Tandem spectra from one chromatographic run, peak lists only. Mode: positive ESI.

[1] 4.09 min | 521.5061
major [>40%] | 261.1061, 283.1489, 519.2917
moderate [10-40%] | 95.0885, 99.0789, 123.0469, 151.1193, 173.1123, 175.0303, 227.1338, 229.9244, 262.1744, 281.1414, 309.1885, 314.1461, 322.2009, 331.2084, 389.2048, 499.1408, 507.4966, 518.3121, 519.3396

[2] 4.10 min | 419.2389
major [>40%] | 231.1248, 401.2157, 419.2430
moderate [10-40%] | 157.0981, 171.1130, 181.0487, 190.0682, 191.0764, 205.0824, 213.1102, 219.1090, 227.1337, 232.1266, 245.1375, 246.1407, 275.1569, 286.1298, 341.6520, 365.2601, 389.8701, 417.1923, 417.2323

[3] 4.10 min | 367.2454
major [>40%] | 365.2308, 367.2468
moderate [10-40%] | 137.0990, 140.0816, 167.0725, 167.1162, 177.0518, 183.0120, 188.0842, 218.0909, 228.1112, 245.0740, 265.1475, 306.0852, 309.1360, 322.2009, 323.2020, 326.1462, 333.2580, 335.0937, 337.1642, 365.1330

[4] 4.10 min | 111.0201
major [>40%] | 79.0165, 88.0022, 88.0236, 90.0089, 97.0274, 100.0117, 100.0341
moderate [10-40%] | 87.0024, 99.0136, 102.0366
minor [<10%] | 87.9704

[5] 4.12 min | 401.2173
major [>40%] | 401.2163
moderate [10-40%] | 125.0961, 157.0862, 157.1154, 175.0395, 181.0581, 191.0681, 195.0724, 227.1273, 238.0615, 249.1144, 259.0609, 285.1678, 291.2007, 295.1981, 312.6942, 331.2262, 359.2470, 372.1294, 385.2413, 399.1553, 399.2666

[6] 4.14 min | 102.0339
major [>40%] | 79.0182, 88.0243
moderate [10-40%] | 78.9445, 97.0258, 100.0318
minor [<10%] | 75.0107, 80.9948, 83.0714, 84.9595, 92.0410, 99.0056

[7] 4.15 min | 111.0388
major [>40%] | 79.0188, 87.0038, 88.0040, 88.0252, 90.0074, 91.0043, 97.0077, 97.0296, 100.0126, 100.0338, 109.0175, 111.0414
moderate [10-40%] | 88.9926, 98.9184

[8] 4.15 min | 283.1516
major [>40%] | 179.0861, 248.0615, 283.1542
moderate [10-40%] | 105.0295, 135.0813, 155.1111, 171.1096, 195.0668, 211.0794, 212.0926, 223.1694, 227.0962, 239.0729, 243.8789, 251.0672, 252.0805, 265.1765, 272.1180, 274.1244, 275.0841, 275.1468, 281.1245

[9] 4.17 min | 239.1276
major [>40%] | 105.0329, 163.0765
moderate [10-40%] | 77.0620, 100.0858, 105.0540, 106.0413, 117.0869, 119.0009, 133.0902, 137.0989, 153.0927, 155.0691, 159.1175, 159.9194, 171.0653, 180.1103, 181.1562, 184.1094, 193.0817, 222.1033, 224.2679, 233.9463

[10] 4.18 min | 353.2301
major [>40%] | 353.2303
moderate [10-40%] | 351.2129
minor [<10%] | 118.8967, 141.0915, 149.0978, 152.1142, 168.0746, 200.9676, 211.0939, 233.0310, 242.0611, 254.0879, 263.2162, 293.0919, 315.1026, 318.3577, 322.1400, 333.1634, 333.7121, 335.1814, 346.1620, 351.1469

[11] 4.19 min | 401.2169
major [>40%] | 109.1007, 135.1207, 141.0938, 155.1013, 157.1220, 163.1139, 167.1457, 171.1011, 173.1174, 201.0522, 217.1367, 229.1459, 233.1252, 243.1026, 259.1026, 267.1682, 272.0984, 305.1118, 329.1252, 357.1566, 369.1218, 399.1097

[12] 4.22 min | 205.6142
major [>40%] | 185.1031, 189.0461, 194.1072
moderate [10-40%] | 81.0683, 123.1153, 149.0808, 154.9030, 164.0685, 167.0338, 167.0904, 171.1174, 174.0719, 176.0943, 179.0648, 184.0932, 187.1109, 189.0652, 195.0780, 196.2166, 198.0469, 203.1121, 204.1030

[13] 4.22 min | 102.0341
major [>40%] | 79.0189, 88.0223
moderate [10-40%] | 84.9595, 91.0242, 93.0021, 97.0136, 97.0287, 100.0360
minor [<10%] | 99.9903

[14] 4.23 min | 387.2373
major [>40%] | 98.1106, 99.0809, 137.0614, 149.0955, 163.0810, 167.0674, 171.1028, 172.0874, 184.0690, 203.0780, 230.0542, 233.1106, 247.0909, 254.1293, 257.1427, 281.0914, 289.1472, 303.1952, 308.1012, 368.2011, 369.2658, 385.2977

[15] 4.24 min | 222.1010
major [>40%] | 121.1009, 146.0636, 163.1089, 208.1032, 216.9227, 220.1148, 222.0999
moderate [10-40%] | 86.0103, 125.0976, 139.0424, 161.1046, 168.0721, 175.0792, 189.0818, 197.1182, 202.9277, 211.0564

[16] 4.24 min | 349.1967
major [>40%] | 349.1997
moderate [10-40%] | 155.1187, 164.1145, 169.1006, 189.1283, 193.0542, 249.1192, 255.1138, 263.0905, 265.0017, 267.1183, 276.1449, 285.0761, 293.2162, 303.1986, 305.1459, 307.2668, 311.2111, 325.9594, 328.1080, 328.1945, 347.2072

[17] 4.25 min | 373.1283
major [>40%] | 343.0811, 373.1311
moderate [10-40%] | 137.0593, 316.0937, 344.0803, 357.0968, 358.1008
minor [<10%] | 139.1127, 153.1100, 162.0659, 165.0515, 181.0170, 231.1058, 272.0795, 313.0781, 315.0878, 327.0515, 328.0608, 340.2298, 342.0738, 359.1166, 371.1053

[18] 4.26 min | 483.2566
major [>40%] | 265.1420, 481.2740, 483.2566
moderate [10-40%] | 91.9151, 123.0800, 125.0975, 150.1081, 161.0565, 174.0720, 175.1344, 194.0777, 209.1524, 217.1279, 232.0689, 246.1469, 266.0914, 309.1325, 327.1065, 387.0654, 402.1912, 445.2547, 467.2475

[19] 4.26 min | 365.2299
major [>40%] | 365.2314
moderate [10-40%] | 143.1105, 185.0450, 211.1286, 253.0548, 347.1811, 347.2157, 347.6894, 354.1578, 363.1763, 363.2342
minor [<10%] | 95.0477, 147.1214, 169.0281, 219.1090, 225.1212, 230.0601, 243.0592, 251.1241, 285.1534, 358.2182, 363.1892

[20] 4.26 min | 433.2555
major [>40%] | 433.2559
moderate [10-40%] | 101.0719, 112.0832, 143.1081, 147.0780, 181.0491, 183.0847, 209.1150, 235.0945, 263.1614, 275.1502, 279.0995, 281.1480, 305.1597, 307.1586, 322.1902, 348.2239, 395.1058, 404.1293, 413.1545, 431.1072, 431.2352

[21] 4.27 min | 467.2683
major [>40%] | 465.2813, 467.2691
moderate [10-40%] | 91.0547, 109.0654, 125.1020, 147.0418, 207.1424, 243.1182, 277.1810, 307.1132, 319.1501, 333.1889, 382.1008, 393.2135, 402.2550, 407.1155, 407.1982, 409.2546, 422.2521, 449.2671, 450.2028, 465.2094

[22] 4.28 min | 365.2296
major [>40%] | 365.2296
moderate [10-40%] | 85.0659, 101.0638, 117.0678, 123.1153, 125.1063, 139.1103, 149.0929, 167.0981, 183.1007, 185.1098, 199.1294, 276.1215, 295.0921, 295.1434, 306.1164, 317.1620, 321.1441, 333.1560, 344.1652, 349.1863, 363.1353

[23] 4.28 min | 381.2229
major [>40%] | 381.2215
moderate [10-40%] | 102.0566, 121.0373, 123.0998, 153.1321, 177.0491, 196.0298, 203.0693, 223.1432, 223.1634, 225.1091, 227.0902, 238.1015, 245.0696, 250.2039, 257.1584, 292.1728, 339.2245, 363.2172, 368.7318, 379.2120, 379.2448

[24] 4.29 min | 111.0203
major [>40%] | 79.0011, 88.0003, 97.0351, 99.0155, 100.0160, 100.0340, 103.0361, 109.0154
moderate [10-40%] | 106.0088

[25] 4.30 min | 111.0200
major [>40%] | 79.0156, 79.9967, 82.0227, 88.0041, 89.0058, 90.0094, 97.0155, 100.0117, 100.0330, 109.0173, 109.0405
moderate [10-40%] | 77.9944, 88.0213, 91.0281, 95.9132, 97.0233, 98.9621, 100.1237, 101.8698, 111.0175
minor [<10%] | 99.9247, 101.0479

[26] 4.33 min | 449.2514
major [>40%] | 415.2307, 447.2743, 449.2479
moderate [10-40%] | 99.0433, 109.0987, 125.0951, 149.0955, 191.1054, 197.1602, 211.1432, 224.2144, 227.1304, 245.1379, 302.1738, 332.1654, 333.2036, 375.2192, 397.2309, 404.2576, 405.1985, 429.2004, 447.2376

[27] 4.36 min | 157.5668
major [>40%] | 123.0845, 125.0998, 126.0410, 138.0444, 139.0025, 141.0986, 149.0663, 155.0633
moderate [10-40%] | 95.0827, 97.9904, 109.0426, 115.9637, 132.0499, 140.9994, 143.0891, 148.0451
minor [<10%] | 115.0034, 146.9116

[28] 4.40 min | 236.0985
major [>40%] | 227.0648, 236.0977
moderate [10-40%] | 83.0514, 86.0970, 97.0626, 97.1057, 125.0958, 126.1012, 153.0262, 159.0146, 160.0528, 163.1774, 171.1057, 177.0782, 197.0482, 199.0564, 204.0717, 209.0492, 212.1013, 227.1862, 228.0660, 234.1564

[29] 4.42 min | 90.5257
major [>40%] | 79.0169, 88.0003, 88.0217, 88.0395
moderate [10-40%] | 89.0020

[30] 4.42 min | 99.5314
major [>40%] | 79.0118, 88.0100, 88.0249, 90.9540, 91.0281, 97.0313, 98.0061
moderate [10-40%] | 97.9549

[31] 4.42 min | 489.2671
major [>40%] | 227.1280, 229.1283, 245.1379, 329.1650, 443.2746, 453.2422, 454.2469, 471.2652, 472.2572, 487.2573, 487.2658
moderate [10-40%] | 97.0685, 111.0429, 135.0813, 205.1080, 209.1212, 223.1367, 251.1170, 265.1349, 301.1693, 431.1608, 457.7252

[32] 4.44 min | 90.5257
major [>40%] | 79.0180, 88.0227
moderate [10-40%] | 78.8792, 88.0396, 89.0058

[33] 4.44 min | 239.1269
major [>40%] | 239.1279
moderate [10-40%] | 85.1027, 115.0717, 137.1340, 151.1463, 163.0683, 178.0836, 178.1177, 179.0756, 181.1644, 194.1508, 197.0400, 197.9770, 199.1015, 200.1110, 213.0533, 221.1228

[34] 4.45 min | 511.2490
major [>40%] | 267.1235, 511.2485
moderate [10-40%] | 106.0642, 125.0976, 141.0987, 177.0546, 215.0887, 231.0968, 237.1323, 261.0221, 273.0613, 293.1776, 295.1574, 305.1738, 324.1653, 339.7309, 340.1345, 349.2202, 468.2686, 508.3120, 509.3012, 509.3091

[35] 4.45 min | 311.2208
major [>40%] | 95.0555, 98.9661, 130.0949, 157.0956, 159.1151, 171.1019, 189.1009, 202.0696, 241.0776, 249.2260, 293.1332, 293.2097, 295.2232
moderate [10-40%] | 161.0591, 175.1530, 196.1359, 221.0962, 223.1339, 233.0980, 233.1344, 265.1476, 285.1165

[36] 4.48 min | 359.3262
major [>40%] | 240.2329, 359.3266
moderate [10-40%] | 241.2347
minor [<10%] | 99.0800, 113.0948, 120.0994, 142.0910, 160.0955, 165.1590, 179.1076, 181.9797, 237.1109, 243.0905, 245.1365, 252.0177, 253.1469, 261.1090, 270.1194, 298.2414, 333.1565, 340.1200, 348.1203

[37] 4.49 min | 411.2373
major [>40%] | 411.2387
moderate [10-40%] | 133.1041, 134.0587, 143.0892, 149.0591, 151.0436, 153.0893, 169.1162, 181.1189, 191.1400, 226.1677, 232.1753, 247.0942, 253.0677, 253.1627, 259.0908, 285.1839, 348.9972, 352.1497, 387.2185, 395.2529, 409.2286

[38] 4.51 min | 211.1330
major [>40%] | 84.9651, 121.0998, 128.8540, 149.1320, 175.1293, 188.0761, 191.1042, 193.1173, 204.0350, 209.0432, 211.1360
moderate [10-40%] | 107.0504, 110.1093, 138.0983, 149.0616, 166.0119, 171.1489, 183.0579, 186.9669, 187.0676, 191.0849, 192.0904

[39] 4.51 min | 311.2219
major [>40%] | 107.0875, 145.0984, 160.0505, 177.1606, 181.0814, 186.9261, 188.1498, 194.1204, 207.1111, 215.1063, 215.1501, 229.0713, 230.1147, 259.1478, 260.9354, 265.0991, 270.9640, 282.1002, 286.1190, 290.1052, 292.2018, 298.2841

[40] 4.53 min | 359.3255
major [>40%] | 226.2158, 227.2255, 240.2329, 359.3224
moderate [10-40%] | 97.0647, 143.1130, 160.0976, 175.0661, 199.1325, 215.1355, 219.1798, 221.1111, 226.1019, 239.2117, 249.1570, 251.2315, 273.0593, 273.1436, 283.0737, 298.2358, 312.1072, 357.1720

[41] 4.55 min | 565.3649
major [>40%] | 563.3518, 565.3631
moderate [10-40%] | 93.0693, 104.1096, 163.0834, 177.0518, 232.1356, 265.1445, 267.1247, 291.1906, 301.1642, 312.1772, 347.1996, 357.1529, 365.1536, 371.1627, 402.6542, 498.1451, 504.3565, 505.3134, 536.2533, 563.2706

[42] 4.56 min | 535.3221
major [>40%] | 533.3030, 535.3223
moderate [10-40%] | 135.9896, 163.0733, 193.0817, 235.1278, 241.1454, 253.0706, 280.1277, 281.1747, 321.1763, 327.2576, 349.1864, 391.2072, 424.2050, 481.1990, 481.5090, 503.1192, 511.0143, 520.5209, 532.3154, 533.2519

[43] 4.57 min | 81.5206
major [>40%] | 79.0157

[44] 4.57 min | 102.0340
major [>40%] | 79.0176, 88.0234, 97.0283
moderate [10-40%] | 75.0125, 78.9800, 84.9595, 91.0254, 100.0042, 100.0339
minor [<10%] | 87.9928, 90.1038, 97.0627

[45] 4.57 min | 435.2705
major [>40%] | 435.2730
moderate [10-40%] | 115.0759, 149.0614, 155.1038, 179.1501, 181.0919, 186.1349, 203.1744, 245.1380, 250.1757, 263.0678, 292.1322, 307.1760, 319.1253, 391.1128, 396.1275, 397.1186, 415.2462, 416.2374, 433.2577, 433.3024, 433.3415

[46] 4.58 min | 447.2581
major [>40%] | 85.0311, 108.0886, 125.0953, 137.0197, 176.9856, 203.1288, 208.0400, 227.1303, 231.0695, 239.1346, 240.2281, 241.1433, 245.1324, 246.1516, 259.1498, 317.1374, 378.4681, 409.2747, 409.7419, 413.2431, 445.2246, 445.2629

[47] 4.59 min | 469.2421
major [>40%] | 425.2144, 467.2527, 467.2673, 469.2443
moderate [10-40%] | 132.1026, 135.0792, 181.0840, 211.1115, 221.1525, 226.1138, 240.2255, 265.1509, 267.1116, 268.0658, 300.1741, 304.1386, 304.7915, 315.1454, 332.7061, 356.1347, 391.2548, 452.2224

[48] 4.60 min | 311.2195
major [>40%] | 107.0854, 123.0801, 133.1013, 159.0248, 167.1086, 167.1369, 171.1020, 179.1316, 193.0791, 203.1178, 247.0879, 247.1692, 257.1907, 268.1473, 270.0867, 275.0646, 275.1951, 276.1980, 277.1812, 277.2176, 283.0804, 293.2190

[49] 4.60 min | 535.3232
major [>40%] | 533.3036, 535.3260
moderate [10-40%] | 165.1334, 185.1209, 207.0567, 207.1025, 250.0594, 259.0901, 296.2218, 310.1764, 313.2157, 319.1575, 335.1793, 347.1814, 365.1106, 367.1480, 381.1913, 392.1844, 393.2216, 477.2882, 515.3082, 518.3180

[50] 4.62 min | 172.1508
major [>40%] | 172.1525
moderate [10-40%] | 75.8977, 95.0544, 109.1008, 115.0846, 122.0886, 127.1113, 128.1066, 129.0948, 132.0047, 142.1243, 150.0135, 170.1531
minor [<10%] | 114.1045, 130.0042, 131.9288, 156.1343

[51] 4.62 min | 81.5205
major [>40%] | 79.0173
moderate [10-40%] | 79.5204, 79.5400
minor [<10%] | 79.7584

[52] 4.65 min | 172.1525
major [>40%] | 114.0875, 132.0057, 150.0149, 155.1098, 172.1519
moderate [10-40%] | 125.1332, 153.0387
minor [<10%] | 144.8563

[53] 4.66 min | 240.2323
major [>40%] | 240.2307
moderate [10-40%] | 97.1038, 153.0923, 159.9646, 173.1174, 177.0835, 178.1179, 179.0594, 183.1726, 184.1687, 193.1259, 198.0916, 198.1280, 209.0544, 213.0502, 213.0763, 216.1025, 217.1219, 219.1236, 223.1277, 230.1174, 236.9604

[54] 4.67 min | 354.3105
major [>40%] | 354.3134
moderate [10-40%] | 93.0692, 95.0515, 95.0884, 147.1020, 147.1237, 156.1788, 175.1054, 177.0929, 185.1234, 199.0732, 207.1882, 245.2390, 257.1584, 289.1733, 292.2543, 295.0887, 303.2253, 311.3079, 320.2632, 334.0939, 334.1557

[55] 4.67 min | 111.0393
major [>40%] | 88.0257
moderate [10-40%] | 79.0163, 80.0020, 82.0226, 88.0059, 89.0057, 97.0116, 99.8908, 99.9206, 100.0300, 108.0306, 109.0196

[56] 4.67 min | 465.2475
major [>40%] | 465.2463
moderate [10-40%] | 89.0583, 99.0410, 123.0413, 123.1197, 141.0938, 162.0759, 183.0985, 190.1065, 223.1304, 247.1720, 279.1591, 305.1352, 314.6611, 343.1838, 403.2453, 407.2478, 423.1398, 431.2846, 455.2630, 463.2372, 463.2669

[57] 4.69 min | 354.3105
major [>40%] | 303.2319, 320.2589, 354.3065
moderate [10-40%] | 123.0843, 127.0370, 147.1140, 163.1138, 177.0914, 191.1093, 192.1756, 199.1096, 204.1057, 223.0801, 231.1056, 258.9199, 259.2434, 279.1557, 292.1965, 295.2219, 339.1473, 342.1116, 344.6526

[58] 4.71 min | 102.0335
major [>40%] | 79.0168, 88.0236
moderate [10-40%] | 89.0217, 97.0287, 100.0337
minor [<10%] | 75.0073, 78.9287, 79.8917, 83.8751, 88.8631, 90.9255, 93.0481

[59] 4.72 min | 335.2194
major [>40%] | 121.1008, 161.0969, 192.0681, 247.1784, 270.0701, 299.1988, 326.2180, 333.2066, 335.2220
moderate [10-40%] | 153.1198, 168.0798, 194.0897, 198.1309, 211.1026, 233.0887, 261.1281, 279.2357, 282.1199, 285.1063, 300.7050, 311.1899, 314.6577

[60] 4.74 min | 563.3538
major [>40%] | 371.1530, 563.3549
moderate [10-40%] | 97.0647, 123.0382, 175.0871, 177.0608, 187.0757, 220.0646, 223.1369, 231.1059, 279.1628, 293.1234, 297.1130, 342.1526, 397.1741, 401.0826, 435.1998, 447.2801, 530.2332, 560.9207, 561.2538, 561.3483

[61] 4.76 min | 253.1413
major [>40%] | 253.1400
moderate [10-40%] | 170.1245, 179.1395, 183.0336, 191.1536, 199.0257, 210.9206, 212.9400, 229.0501, 229.0772, 229.9516, 231.0242, 234.1437, 235.0620, 237.0679, 242.0984, 245.0679, 247.0784, 249.0941
minor [<10%] | 203.1404, 230.2807, 242.2285

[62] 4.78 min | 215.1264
major [>40%] | 105.0558
moderate [10-40%] | 95.0865, 106.0542, 123.0712, 131.0099, 156.0620, 164.0023, 172.1683, 180.9661, 184.1013, 197.1573, 198.0525, 205.1109
minor [<10%] | 125.9940, 135.1138, 151.9351, 193.8597, 204.1230

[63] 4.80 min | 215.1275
major [>40%] | 105.0549
moderate [10-40%] | 105.0010, 106.0592, 123.0602, 129.9769, 173.1149, 195.0808, 197.1601
minor [<10%] | 94.0781, 97.9943, 104.8787, 105.1112, 106.9206, 107.9872, 109.0155, 133.9664, 137.0943, 193.0209, 193.0403, 197.1321, 209.0402, 215.1249

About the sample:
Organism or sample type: Homo sapiens
Acquired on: maXis
This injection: method: maXis Impact, ESI positive; extract: ethanol-water (1:1); material: hand skin swab; time: 4 months after first collection (Time2)
Title: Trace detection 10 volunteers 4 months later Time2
